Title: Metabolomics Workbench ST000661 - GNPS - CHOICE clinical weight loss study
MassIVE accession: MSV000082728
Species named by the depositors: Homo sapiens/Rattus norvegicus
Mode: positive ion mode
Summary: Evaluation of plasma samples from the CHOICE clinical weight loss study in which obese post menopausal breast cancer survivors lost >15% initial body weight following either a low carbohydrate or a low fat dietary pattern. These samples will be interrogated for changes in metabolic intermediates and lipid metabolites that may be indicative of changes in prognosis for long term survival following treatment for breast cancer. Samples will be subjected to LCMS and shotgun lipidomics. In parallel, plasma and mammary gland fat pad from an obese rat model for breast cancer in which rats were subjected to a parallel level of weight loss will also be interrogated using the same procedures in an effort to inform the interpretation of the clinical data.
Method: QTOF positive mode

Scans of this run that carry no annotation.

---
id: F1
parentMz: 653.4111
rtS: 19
masses: [73.031, 87.045, 89.061, 124.081, 133.086, 146.094, 155.099, 156.102, 177.112, 199.125, 221.138, 243.151, 265.164, 267.171, 309.191, 353.219, 651.163, 653.410]
heights: [12, 17, 61, 17, 100, 13, 11, 11, 73, 13, 33, 10, 19, 30, 11, 10, 12, 68]

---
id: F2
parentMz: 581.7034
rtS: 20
masses: [87.046, 89.060, 124.080, 131.070, 133.086, 155.099, 175.095, 177.112, 199.125, 221.139, 243.153, 265.163, 353.218, 397.239, 415.262, 570.355, 576.028, 581.705]
heights: [4, 14, 4, 3, 24, 3, 2, 15, 5, 9, 4, 4, 4, 4, 3, 9, 32, 100]

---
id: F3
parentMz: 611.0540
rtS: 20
masses: [89.061, 102.070, 124.082, 133.086, 177.112, 221.138, 265.166, 267.169, 300.197, 309.192, 353.219, 397.243, 502.323, 564.354, 599.711, 605.378, 606.634, 611.056]
heights: [12, 3, 4, 20, 16, 8, 5, 3, 3, 3, 5, 3, 3, 3, 5, 26, 4, 100]

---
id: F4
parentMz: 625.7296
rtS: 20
masses: [87.045, 89.061, 117.092, 124.081, 133.086, 177.112, 199.125, 221.138, 265.166, 267.170, 309.195, 353.215, 397.246, 441.262, 459.282, 614.377, 620.055, 625.731]
heights: [3, 8, 3, 3, 16, 15, 4, 8, 4, 4, 3, 6, 2, 2, 2, 2, 30, 100]

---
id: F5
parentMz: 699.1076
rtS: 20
masses: [89.061, 133.086, 155.101, 177.112, 199.123, 221.139, 265.164, 265.183, 267.176, 309.188, 397.246, 415.245, 681.437, 687.788, 693.437, 694.690, 696.433, 699.109]
heights: [9, 21, 3, 19, 5, 7, 5, 5, 6, 3, 4, 4, 4, 3, 13, 8, 5, 100]

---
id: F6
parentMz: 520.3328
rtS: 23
masses: [89.061, 131.069, 133.086, 176.064, 177.113, 192.040, 242.002, 265.165, 340.104, 353.226, 356.041, 356.146, 438.236, 459.288, 460.206, 481.266, 503.305, 520.332]
heights: [8, 3, 7, 1, 6, 5, 1, 3, 2, 2, 1, 6, 1, 7, 4, 2, 45, 100]

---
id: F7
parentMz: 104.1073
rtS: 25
masses: [58.068, 59.074, 60.084, 104.109]
heights: [27, 2, 35, 100]

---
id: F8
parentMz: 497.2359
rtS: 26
masses: [136.940, 218.942, 234.915, 300.945, 301.021, 316.920, 317.055, 332.894, 339.122, 398.921, 398.958, 399.056, 399.143, 414.896, 415.162, 437.158, 495.692, 497.235]
heights: [13, 7, 6, 4, 1, 13, 2, 4, 1, 4, 1, 1, 1, 1, 1, 1, 1, 100]

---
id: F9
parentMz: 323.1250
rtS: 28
masses: [104.995, 116.969, 119.084, 123.046, 149.092, 164.933, 175.111, 181.061, 235.061, 245.162, 249.125, 263.179, 278.992, 287.200, 305.186, 305.218, 305.237, 323.126]
heights: [3, 1, 2, 1, 2, 1, 1, 3, 2, 4, 1, 4, 3, 2, 9, 2, 2, 100]

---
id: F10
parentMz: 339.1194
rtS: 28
masses: [55.058, 98.977, 137.070, 158.994, 176.877, 181.085, 183.118, 211.082, 219.014, 251.030, 252.119, 254.136, 256.964, 279.125, 279.173, 279.241, 321.220, 339.119]
heights: [1, 5, 3, 2, 4, 2, 2, 2, 4, 13, 4, 1, 13, 3, 9, 3, 4, 100]

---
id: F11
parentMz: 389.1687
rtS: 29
masses: [116.968, 134.978, 152.988, 195.036, 195.150, 371.055, 389.164]
heights: [33, 4, 3, 100, 2, 17, 23]

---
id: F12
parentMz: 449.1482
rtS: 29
masses: [151.014, 163.020, 337.023, 337.057, 393.087, 449.150]
heights: [3, 2, 56, 2, 100, 64]

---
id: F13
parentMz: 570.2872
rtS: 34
masses: [116.968, 134.978, 195.035, 376.259, 570.288]
heights: [12, 3, 100, 2, 64]

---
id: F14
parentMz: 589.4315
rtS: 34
masses: [154.122, 155.108, 195.036, 196.170, 214.154, 214.180, 376.259, 589.431]
heights: [24, 3, 5, 11, 2, 100, 56, 80]

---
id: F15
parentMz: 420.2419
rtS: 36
masses: [57.074, 59.064, 119.048, 121.066, 153.021, 165.090, 195.036, 197.048, 226.176, 233.188, 283.114, 291.089, 301.151, 313.006, 402.210, 403.172, 403.320, 420.246]
heights: [3, 3, 8, 12, 20, 3, 2, 13, 6, 3, 8, 91, 4, 3, 3, 4, 3, 100]

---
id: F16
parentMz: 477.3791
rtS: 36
masses: [60.083, 101.112, 102.094, 102.129, 116.964, 176.087, 195.035, 283.202, 376.257, 376.287, 378.269, 399.173, 417.158, 417.315, 459.256, 459.316, 475.860, 477.379]
heights: [3, 3, 3, 33, 2, 2, 6, 5, 39, 3, 6, 3, 9, 2, 6, 6, 5, 100]

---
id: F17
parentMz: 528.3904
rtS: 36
masses: [153.104, 153.138, 195.033, 316.193, 334.206, 455.157, 511.366, 528.393]
heights: [6, 100, 8, 2, 5, 3, 6, 46]

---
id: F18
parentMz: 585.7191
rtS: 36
masses: [89.061, 133.085, 150.127, 175.096, 177.112, 193.172, 210.160, 210.191, 277.218, 321.246, 323.728, 345.744, 376.253, 376.267, 568.420, 574.390, 580.049, 585.722]
heights: [8, 10, 9, 5, 7, 5, 7, 10, 7, 5, 5, 5, 7, 6, 6, 5, 28, 100]

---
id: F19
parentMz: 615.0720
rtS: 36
masses: [87.045, 89.062, 121.062, 133.086, 146.091, 159.099, 165.089, 175.097, 177.115, 221.137, 233.190, 277.217, 572.014, 585.403, 603.727, 609.396, 613.128, 615.073]
heights: [2, 5, 2, 7, 3, 2, 4, 3, 7, 4, 6, 5, 3, 3, 3, 16, 6, 100]

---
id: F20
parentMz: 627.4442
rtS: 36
masses: [59.066, 80.050, 80.064, 98.062, 190.158, 195.035, 208.171, 234.186, 234.195, 251.234, 252.168, 252.197, 376.259, 591.362, 595.053, 595.353, 600.728, 627.451]
heights: [3, 3, 2, 3, 3, 8, 3, 5, 5, 4, 4, 100, 10, 8, 6, 6, 10, 81]

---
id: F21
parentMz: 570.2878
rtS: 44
masses: [116.968, 134.979, 195.036, 376.258, 570.288]
heights: [12, 3, 100, 3, 75]

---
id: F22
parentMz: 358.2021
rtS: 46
masses: [98.978, 109.066, 111.049, 135.080, 191.107, 228.077, 241.194, 255.159, 256.964, 274.984, 274.997, 281.152, 309.199, 317.206, 317.249, 323.187, 341.093, 358.201]
heights: [4, 6, 6, 11, 67, 4, 5, 6, 100, 5, 7, 9, 4, 17, 26, 4, 32, 92]

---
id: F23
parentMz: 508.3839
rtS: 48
masses: [121.107, 135.114, 149.101, 151.098, 151.107, 191.179, 195.035, 195.119, 239.149, 283.180, 323.167, 337.030, 393.087, 448.167, 449.149, 467.157, 491.192, 508.387]
heights: [5, 7, 4, 13, 2, 8, 8, 9, 9, 8, 7, 20, 71, 2, 100, 19, 46, 49]

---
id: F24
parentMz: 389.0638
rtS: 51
masses: [116.968, 134.979, 152.989, 195.036, 329.009, 371.054, 389.065]
heights: [36, 4, 3, 100, 2, 16, 4]

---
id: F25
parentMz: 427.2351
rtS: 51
masses: [59.066, 190.158, 217.021, 409.135, 427.234]
heights: [31, 3, 6, 2, 100]

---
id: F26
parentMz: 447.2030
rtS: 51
masses: [67.058, 95.026, 161.072, 165.033, 195.035, 241.058, 253.092, 297.124, 353.187, 365.157, 403.257, 447.207]
heights: [2, 2, 3, 15, 4, 4, 5, 9, 24, 2, 4, 100]

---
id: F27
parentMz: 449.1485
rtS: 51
masses: [163.016, 260.991, 337.024, 393.087, 449.149]
heights: [3, 3, 48, 100, 57]

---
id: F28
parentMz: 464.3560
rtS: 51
masses: [59.063, 116.966, 133.099, 135.119, 151.095, 165.029, 191.182, 195.039, 195.122, 239.147, 270.197, 353.193, 353.211, 391.144, 422.238, 446.265, 447.204, 464.359]
heights: [5, 4, 3, 6, 10, 6, 14, 4, 9, 12, 4, 9, 5, 8, 5, 7, 100, 23]

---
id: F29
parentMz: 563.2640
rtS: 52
masses: [58.894, 59.064, 116.968, 195.036, 260.997, 337.025, 369.035, 371.053, 393.088, 449.156, 507.205, 561.483, 563.263]
heights: [1, 27, 2, 11, 1, 1, 1, 2, 2, 1, 2, 1, 100]

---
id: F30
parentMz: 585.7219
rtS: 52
masses: [87.046, 89.060, 131.070, 133.085, 133.100, 165.094, 177.112, 191.108, 221.140, 233.192, 277.222, 303.230, 320.289, 441.261, 542.676, 580.046, 580.070, 585.721]
heights: [2, 5, 2, 9, 2, 5, 9, 5, 2, 9, 9, 7, 4, 3, 2, 24, 14, 100]
